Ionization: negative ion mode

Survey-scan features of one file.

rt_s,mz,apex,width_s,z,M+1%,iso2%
434,113.931,4.1e0,9,-,-,-
435,140.899,2.0e1,27,-,-,-
435,247.934,5.1e0,10,-,-,-
436,172.868,3.0e0,6,-,-,-
437,302.789,1.5e1,14,-,-,-
437,154.949,4.1e0,5,-,-,-
438,200.893,1.4e1,21,-,-,-
438,103.920,6.1e0,17,-,-,-
438,310.777,6.1e0,8,-,-,-
438,179.866,4.1e0,10,-,-,-
441,142.897,1.8e1,6,-,-,-
442,242.175,7.1e0,7,-,-,-
443,163.892,7.2e0,7,-,-,-
443,147.891,3.0e0,9,-,-,-
444,145.897,1.3e1,7,-,-,-
444,136.893,8.6e0,9,-,-,-
444,243.863,7.1e0,7,-,-,-
444,112.988,6.1e0,14,-,-,-
445,137.010,1.2e1,28,-,-,-
445,247.939,1.0e1,8,-,-,-
446,458.156,2.4e1,12,-,-,-
446,262.817,9.1e0,7,-,-,-
449,178.850,1.8e1,9,-,-,-
449,154.946,6.1e0,6,-,-,-
450,148.903,1.3e1,11,-,-,-
450,100.936,9.9e0,4,-,-,-
451,250.942,1.1e1,15,-,-,-
452,145.902,1.2e1,11,-,-,-
453,178.847,1.7e1,19,-,-,-
453,134.896,6.1e0,9,-,-,-
454,260.820,9.1e0,7,-,-,-
455,100.932,1.0e1,12,-,-,-
455,246.859,9.4e0,18,-,-,-
455,401.804,6.4e0,14,-,-,-
456,143.902,1.6e1,13,-,-,-
456,248.940,1.4e1,10,-,-,-
456,188.887,6.1e0,5,-,-,-
456,101.968,4.7e0,15,-,-,-
457,802.563,1.8e1,20,-,-,-
457,112.989,7.6e0,8,-,-,-
458,148.901,1.1e1,9,-,-,-
459,176.861,1.7e1,10,-,-,-
459,103.919,7.1e0,9,-,-,-
460,802.563,1.8e1,20,-,-,-
460,200.895,1.5e1,6,-,-,-
462,243.857,1.0e1,8,-,-,-
463,117.930,1.1e1,19,-,-,-
463,146.937,9.0e0,9,-,-,-
464,180.857,5.1e0,6,-,-,-
465,242.867,9.1e0,8,-,-,-
465,136.891,6.1e0,14,-,-,-
465,104.935,5.8e0,6,-,-,-
466,853.454,7.4e0,7,-,-,-
466,220.828,6.1e0,7,-,-,-
466,237.866,3.0e0,13,-,-,-
467,429.804,1.0e1,5,-,-,-
468,190.890,1.1e1,14,-,-,-
468,308.788,7.1e0,10,-,-,-
468,101.932,4.1e0,10,-,-,-
470,140.899,1.4e1,10,-,-,-
470,248.936,9.1e0,14,-,-,-
470,118.929,6.8e0,6,-,-,-
470,319.750,5.1e0,13,-,-,-
471,496.734,7.1e0,8,-,-,-
473,527.683,4.1e0,11,-,-,-
474,304.787,1.2e1,9,-,-,-
474,134.895,1.0e1,12,-,-,-
474,320.755,8.1e0,11,-,-,-
476,137.007,1.2e1,13,-,-,-
476,146.938,1.0e1,13,-,-,-
476,102.969,5.9e0,10,-,-,-
477,140.901,1.6e1,9,-,-,-
479,145.898,1.1e1,8,-,-,-
480,259.824,9.1e0,6,-,-,-
481,184.885,1.3e1,3,-,-,-
481,103.923,7.1e0,6,-,-,-
481,112.990,6.1e0,9,-,-,-
481,492.089,6.1e0,10,-,-,-
482,137.011,1.5e1,4,-,-,-
482,248.940,1.1e1,12,-,-,-
484,190.930,6.1e0,10,-,-,-
485,246.939,1.0e1,7,-,-,-
486,250.947,1.1e1,14,-,-,-
486,180.842,8.6e0,11,-,-,-
487,303.787,8.1e0,17,-,-,-
487,310.788,6.1e0,8,-,-,-
489,101.966,8.1e0,17,-,-,-
490,176.853,1.3e1,11,-,-,-
490,238.875,5.1e0,12,-,-,-
490,189.883,3.0e0,11,-,-,-
491,200.894,2.0e1,23,-,-,-
491,178.842,1.1e1,7,-,-,-
491,186.886,6.1e0,13,-,-,-
491,114.936,5.7e0,15,-,-,-
492,102.932,6.7e0,13,-,-,-
492,497.740,4.1e0,11,-,-,-
493,143.897,1.5e1,15,-,-,-
493,246.862,1.4e1,10,-,-,-
493,243.863,5.1e0,8,-,-,-
494,140.899,1.8e1,5,-,-,-
